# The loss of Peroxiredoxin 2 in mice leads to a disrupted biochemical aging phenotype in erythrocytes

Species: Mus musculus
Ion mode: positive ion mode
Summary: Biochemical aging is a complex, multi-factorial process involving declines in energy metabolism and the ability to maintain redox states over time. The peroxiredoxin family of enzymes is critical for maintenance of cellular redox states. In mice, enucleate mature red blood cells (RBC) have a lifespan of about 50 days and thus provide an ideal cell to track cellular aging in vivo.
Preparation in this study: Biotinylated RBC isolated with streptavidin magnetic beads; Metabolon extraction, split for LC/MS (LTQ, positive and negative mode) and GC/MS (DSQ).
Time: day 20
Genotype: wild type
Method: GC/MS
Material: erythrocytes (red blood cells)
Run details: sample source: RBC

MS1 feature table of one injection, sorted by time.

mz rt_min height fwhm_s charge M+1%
134.5 5.57 6.7e4 1 - -
204.2 5.57 6.4e4 1 - -
144.4 5.57 6.1e4 1 - -
103.1 5.57 5.9e4 1 - -
149.1 5.58 9.6e4 2 - -
116.1 5.58 6.0e4 2 - -
58.0 5.58 6.3e4 1 - -
281.1 5.59 1.2e5 2 - -
96.0 5.60 8.7e4 2 - -
197.2 5.63 7.2e4 2 - -
71.2 5.63 7.2e4 3 - -
78.0 5.63 6.6e4 3 - -
59.1 5.64 1.4e5 1 - -
145.8 5.64 1.4e5 2 - -
132.7 5.64 1.0e5 2 - -
243.2 5.64 8.1e4 1 1 17
242.1 5.64 8.0e4 2 - -
135.2 5.64 7.1e4 1 - -
100.1 5.64 1.7e5 1 - -
131.0 5.64 1.7e5 1 - -
221.1 5.64 1.3e5 1 - -
168.0 5.64 1.3e5 1 - -
266.2 5.64 1.2e5 1 - -
86.1 5.64 9.6e4 1 - -
58.1 5.64 9.5e4 1 - -
316.1 5.64 9.1e4 1 - -
120.1 5.64 9.1e4 2 - -
102.2 5.64 8.6e4 2 - -
222.3 5.64 7.9e4 1 - -
104.1 5.64 7.1e4 1 - -
78.2 5.64 6.9e4 1 - -
281.1 5.65 2.4e5 2 - -
146.4 5.65 1.5e5 3 - -
193.1 5.65 1.2e5 2 - -
177.2 5.65 1.2e5 1 - -
133.2 5.65 1.1e5 1 - -
191.1 5.65 1.1e5 2 - -
158.1 5.65 1.0e5 1 - -
145.2 5.65 9.8e4 2 - -
66.0 5.65 7.8e4 4 - -
178.1 5.65 7.1e4 1 - -
119.1 5.65 7.0e4 1 - -
134.1 5.65 6.1e4 1 - -
282.1 5.65 1.2e5 1 1 32
208.9 5.65 8.7e4 1 - -
96.3 5.67 6.3e4 2 - -
170.1 5.67 7.8e4 5 - -
69.0 5.68 1.4e5 21 - -
193.2 5.69 7.3e4 1 - -
240.1 5.69 6.8e4 1 - -
56.1 5.69 2.6e5 2 - -
239.1 5.69 1.1e5 1 - -
171.2 5.69 8.6e4 1 - -
206.0 5.70 8.4e4 5 - -
149.1 5.70 8.0e4 1 - -
96.1 5.70 6.5e4 2 - -
100.4 5.70 1.3e5 1 - -
100.0 5.71 2.2e5 1 - -
280.8 5.73 8.2e4 2 - -
191.1 5.73 8.7e4 3 - -
68.7 5.74 8.3e4 2 - -
144.3 5.74 6.5e4 1 - -
96.0 5.74 6.1e4 1 - -
130.2 5.75 1.9e5 1 - -
72.2 5.75 1.6e5 1 - -
202.3 5.75 1.2e5 1 1 23
130.4 5.75 1.1e5 2 - -
100.1 5.76 6.1e4 1 - -
59.1 5.77 6.7e4 5 - -
146.4 5.78 1.7e5 4 - -
198.3 5.78 6.8e4 2 - -
281.1 5.79 1.5e5 2 - -
209.1 5.79 8.6e4 3 - -
132.5 5.79 6.1e4 2 - -
210.1 5.80 1.1e5 2 - -
133.3 5.80 1.1e5 2 - -
66.1 5.80 9.0e4 2 - -
270.2 5.80 6.4e4 1 1 26
181.1 5.80 6.1e4 1 - -
255.1 5.80 1.9e5 1 - -
133.0 5.80 9.8e4 3 - -
103.1 5.80 1.3e5 1 - -
227.1 5.80 8.5e4 2 - -
149.2 5.80 7.9e4 2 - -
188.2 5.82 9.2e4 3 - -
56.1 5.82 9.5e4 1 - -
145.4 5.82 8.6e4 1 - -
253.1 5.82 1.8e5 1 1 25
59.1 5.82 1.1e5 1 - -
172.6 5.82 9.0e4 2 - -
161.2 5.82 7.5e4 1 - -
252.3 5.82 6.9e4 2 - -
115.2 5.82 6.2e4 1 - -
327.2 5.82 6.2e4 1 1 26
131.1 5.83 7.9e4 3 - -
58.0 5.83 6.9e4 1 - -
143.8 5.83 6.0e4 2 - -
146.4 5.84 1.3e5 3 - -
190.8 5.84 7.9e4 2 - -
69.3 5.84 7.2e4 2 - -
